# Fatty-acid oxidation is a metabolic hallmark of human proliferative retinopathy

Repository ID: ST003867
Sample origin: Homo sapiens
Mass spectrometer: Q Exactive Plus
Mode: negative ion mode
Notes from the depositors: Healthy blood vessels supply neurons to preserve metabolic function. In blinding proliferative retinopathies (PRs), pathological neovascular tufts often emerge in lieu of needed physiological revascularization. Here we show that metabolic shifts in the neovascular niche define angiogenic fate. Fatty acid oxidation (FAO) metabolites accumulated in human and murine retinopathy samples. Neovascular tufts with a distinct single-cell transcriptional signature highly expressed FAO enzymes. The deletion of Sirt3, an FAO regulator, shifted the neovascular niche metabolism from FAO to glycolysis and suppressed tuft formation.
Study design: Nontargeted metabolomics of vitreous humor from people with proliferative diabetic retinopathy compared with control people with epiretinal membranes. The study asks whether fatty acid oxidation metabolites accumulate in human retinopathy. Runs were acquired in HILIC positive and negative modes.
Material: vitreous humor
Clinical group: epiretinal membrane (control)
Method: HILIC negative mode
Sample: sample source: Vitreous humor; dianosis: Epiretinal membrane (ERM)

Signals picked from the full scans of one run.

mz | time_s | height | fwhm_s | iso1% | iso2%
75.068 | 242 | 1.9e5 | 2 | - | -
337.097 | 242 | 1.7e5 | 2 | - | -
82.030 | 242 | 9.2e5 | 3 | - | -
227.968 | 242 | 6.3e5 | 3 | 15 | -
270.976 | 242 | 4.6e5 | 5 | - | -
421.030 | 242 | 2.8e5 | 2 | - | -
236.572 | 242 | 2.5e5 | 2 | - | -
206.935 | 242 | 2.4e5 | 2 | - | -
214.837 | 242 | 2.2e5 | 8 | - | -
340.923 | 242 | 2.1e5 | 3 | - | -
261.849 | 242 | 1.8e5 | 2 | - | -
100.040 | 242 | 1.7e5 | 2 | - | -
310.902 | 243 | 1.1e6 | 5 | 17 | -
286.935 | 243 | 9.6e5 | 4 | - | -
318.962 | 243 | 8.2e5 | 3 | - | -
305.945 | 243 | 7.5e5 | 4 | 21 | -
187.073 | 243 | 5.8e5 | 5 | - | -
207.884 | 243 | 2.7e5 | 9 | - | -
263.846 | 243 | 2.0e5 | 3 | - | -
130.981 | 243 | 1.9e5 | 1 | - | -
403.019 | 243 | 1.9e5 | 2 | - | -
154.881 | 243 | 1.9e6 | 13 | - | -
292.892 | 243 | 8.4e5 | 6 | - | -
240.984 | 243 | 5.1e5 | 6 | - | -
260.887 | 243 | 1.8e5 | 3 | - | -
85.362 | 243 | 1.8e5 | 4 | - | -
341.001 | 243 | 1.1e6 | 3 | - | -
140.976 | 243 | 9.9e5 | 2 | - | -
378.929 | 243 | 2.7e5 | 4 | - | -
87.210 | 243 | 2.3e5 | 3 | - | -
96.924 | 243 | 2.2e5 | 1 | - | -
90.896 | 243 | 2.1e5 | 3 | - | -
149.991 | 243 | 2.0e5 | 3 | - | -
99.009 | 243 | 1.9e5 | 3 | - | -
400.934 | 243 | 1.8e5 | 3 | - | -
97.094 | 243 | 1.6e5 | 2 | - | -
358.957 | 243 | 1.5e5 | 2 | - | -
161.046 | 243 | 1.5e5 | 6 | - | -
435.046 | 243 | 1.4e5 | 4 | - | -
133.051 | 243 | 7.0e5 | 2 | - | -
